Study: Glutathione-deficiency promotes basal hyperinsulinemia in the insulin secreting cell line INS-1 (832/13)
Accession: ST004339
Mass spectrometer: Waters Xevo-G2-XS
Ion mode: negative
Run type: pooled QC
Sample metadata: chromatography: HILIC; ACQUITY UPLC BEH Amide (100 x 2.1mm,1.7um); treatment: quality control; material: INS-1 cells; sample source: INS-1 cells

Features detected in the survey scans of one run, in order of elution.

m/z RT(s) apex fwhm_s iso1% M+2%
281.250 5 2.7e4 3 - -
269.246 6 5.6e3 5 - -
265.146 7 1.2e4 16 - -
282.251 8 5.4e3 18 - -
254.905 10 1.5e4 16 - -
267.067 11 5.6e3 4 - -
305.082 13 8.5e3 4 23 -
284.267 16 2.1e4 11 - -
267.063 18 5.4e3 6 - -
234.923 19 6.7e3 10 - -
278.941 20 6.4e3 12 - -
412.522 20 8.2e3 2 53 -
248.973 21 7.4e4 2 - -
666.060 21 4.1e4 1 - -
399.138 21 3.2e4 1 - -
498.929 21 2.1e4 2 - -
358.166 21 1.3e4 1 23 -
399.301 21 7.2e3 1 - -
216.010 21 5.6e3 2 - -
98.948 21 3.7e4 2 - -
433.139 21 1.9e4 2 - -
100.945 21 1.2e4 2 - -
385.139 21 9.0e3 2 - -
441.202 22 8.5e4 1 24 -
757.393 22 3.4e4 2 44 14
341.179 22 1.9e4 2 21 -
428.209 22 1.8e4 2 31 -
509.330 22 1.5e4 2 31 -
240.066 22 1.3e4 2 - -
525.265 22 5.3e3 1 40 -
355.195 22 5.2e3 1 - -
478.201 22 3.6e4 2 - -
283.111 22 2.2e4 2 - -
155.143 22 1.2e4 2 - -
277.019 22 9.9e3 1 - -
465.339 22 9.4e3 1 - -
479.198 22 8.2e3 2 - -
356.151 22 6.5e3 2 - -
479.353 22 5.9e3 3 39 -
203.001 23 1.8e4 2 10 -
168.988 23 1.6e4 2 - -
433.215 23 6.9e4 2 21 -
347.316 23 5.5e4 1 - -
324.973 23 5.1e4 1 - -
369.326 23 3.7e4 1 - -
412.967 23 1.7e4 1 - -
386.196 23 1.2e4 1 - -
518.268 23 8.2e3 2 - -
455.188 23 7.7e3 2 23 -
413.164 23 7.7e3 2 - -
482.206 23 6.2e3 1 - -
226.018 23 5.7e4 2 - -
227.001 23 5.0e4 2 - -
335.225 23 3.7e4 2 16 -
377.070 23 3.7e4 1 - -
377.271 23 3.0e4 2 20 -
503.228 23 2.1e4 1 - -
238.072 23 1.6e4 2 - -
375.256 23 1.5e4 1 - -
363.256 23 1.2e4 1 17 -
1165.686 23 1.2e4 1 73 30
201.022 23 9.3e3 2 - -
389.197 23 5.6e3 2 - -
307.515 24 7.1e4 2 - -
187.256 24 5.4e4 1 - -
107.049 24 4.4e4 2 7 -
337.541 24 4.2e4 1 - -
351.562 24 3.2e4 1 - -
222.076 24 2.8e4 2 - -
737.395 24 1.8e4 2 - -
865.442 24 1.5e4 1 - -
462.203 24 1.0e4 2 - -
631.222 24 9.4e3 1 - -
751.413 24 9.0e3 1 - -
147.044 24 7.8e3 2 - -
623.362 24 6.6e3 1 - -
667.387 24 6.1e3 1 - -
324.195 24 3.6e4 2 - -
404.219 24 3.0e4 2 25 -
534.267 24 3.0e4 2 35 -
581.314 24 1.9e4 2 - -
547.305 24 1.7e4 3 38 -
709.365 24 1.7e4 1 - -
781.476 24 1.4e4 1 - -
909.523 24 1.3e4 1 - -
639.361 24 7.3e3 1 - -
653.374 24 6.0e3 2 - -
611.333 24 5.6e3 2 - -
409.265 24 9.6e4 1 - -
251.419 24 5.8e4 1 - -
753.440 24 2.9e4 1 37 28
533.291 24 2.3e4 2 - -
381.587 24 2.2e4 1 - -
547.311 24 1.7e4 2 38 -
953.597 24 1.7e4 1 55 -
277.148 24 1.4e4 2 - -
269.145 24 1.4e4 1 - -
553.286 24 1.3e4 2 - -
449.294 24 1.3e4 2 27 -
79.956 24 1.2e4 2 - -
669.369 24 1.1e4 1 30 -
333.135 24 8.5e3 2 - -
505.297 24 7.7e3 2 - -
215.129 24 7.2e3 2 - -
98.954 24 6.4e3 2 - -
539.270 24 6.1e3 2 - -
350.123 24 5.3e3 2 - -
697.398 24 5.3e3 2 - -
675.298 24 5.2e3 2 - -
761.423 25 3.1e4 1 51 -
961.580 25 2.1e4 1 59 26
263.133 25 2.1e4 1 - -
747.406 25 9.1e3 2 - -
877.506 25 6.9e3 2 - -
627.327 25 6.5e3 3 - -
573.208 25 5.8e3 2 - -
585.398 25 5.7e3 2 35 -
371.057 25 5.6e3 2 - -
171.138 25 5.4e3 2 - -
473.890 25 8.2e4 1 - -
353.392 25 5.1e4 1 - -
355.201 25 5.0e4 2 - -
969.558 25 4.9e4 1 56 20
453.287 25 4.9e4 2 24 -
541.271 25 4.6e4 2 24 6
223.100 25 1.9e4 2 - -
443.231 25 1.6e4 2 - -
513.279 25 1.2e4 2 28 -
556.289 25 1.1e4 2 - -
328.989 25 1.1e4 2 - -
378.212 25 6.0e3 1 - -
406.959 25 5.8e3 1 - -
807.437 25 5.5e3 2 - -
425.464 25 5.8e4 1 - -
558.257 25 1.4e4 2 30 -
835.468 25 1.2e4 2 53 20
256.958 25 1.2e4 2 21 -
182.007 25 7.3e3 3 - -
254.908 25 6.8e3 2 - -
419.066 26 1.5e4 2 - -
314.972 26 9.6e3 2 - -
449.185 26 8.1e3 2 - -
493.261 26 7.8e3 3 - -
523.310 26 7.3e3 2 30 -
212.493 26 6.6e3 2 - -
263.129 26 4.0e4 1 13 -
195.069 26 3.5e4 2 - -
126.904 26 3.2e4 2 - -
497.313 26 3.1e4 1 - -
479.284 26 2.6e4 2 - -
270.026 26 2.3e4 1 - -
905.508 26 1.9e4 2 58 -
625.422 26 1.2e4 2 41 -
821.457 26 9.0e3 2 57 -
229.017 26 7.9e3 2 - -
487.264 26 7.1e3 1 - -
424.176 26 7.0e3 1 - -
759.420 26 5.4e3 2 - -
613.323 26 5.3e3 2 - -
342.200 26 8.3e4 2 4 -
407.187 26 7.8e4 2 19 -
341.536 26 5.5e4 1 - -
701.387 26 5.3e4 1 - -
181.053 26 1.0e4 2 - -
410.160 26 8.4e3 2 - -
445.244 26 7.3e3 2 - -
817.455 26 5.5e3 1 - -
213.964 27 6.6e4 2 - -
329.823 27 6.4e4 2 - -
393.172 27 5.0e4 3 17 -
170.004 27 2.4e4 2 - -
597.391 27 2.3e4 2 40 -
431.228 27 2.3e4 2 25 -
346.039 27 2.1e4 2 - -
1035.548 27 1.3e4 1 - -
377.236 27 1.3e4 2 - -
289.054 27 1.0e4 2 - -
467.195 27 8.2e3 2 - -
741.350 27 5.5e3 2 - -
329.703 27 8.9e4 2 - -
119.049 27 7.4e4 3 8 -
330.716 27 6.5e4 2 - -
328.823 27 5.4e4 2 - -
403.194 27 4.7e4 3 - -
349.205 27 4.5e4 2 14 -
541.340 27 2.3e4 1 32 -
1007.517 27 2.0e4 2 57 -
1021.531 27 1.9e4 2 52 35
225.058 27 1.8e4 2 - -
359.147 27 8.6e3 3 - -
252.800 27 7.6e3 2 - -
574.195 27 5.6e3 2 - -
315.643 27 7.8e4 2 - -
499.294 27 5.7e4 2 21 -
249.151 27 3.5e4 3 - -
476.265 27 3.3e4 1 - -
277.145 27 2.0e4 2 - -
993.502 27 2.0e4 2 57 -
305.659 27 1.6e4 1 - -
389.178 27 1.4e4 2 - -
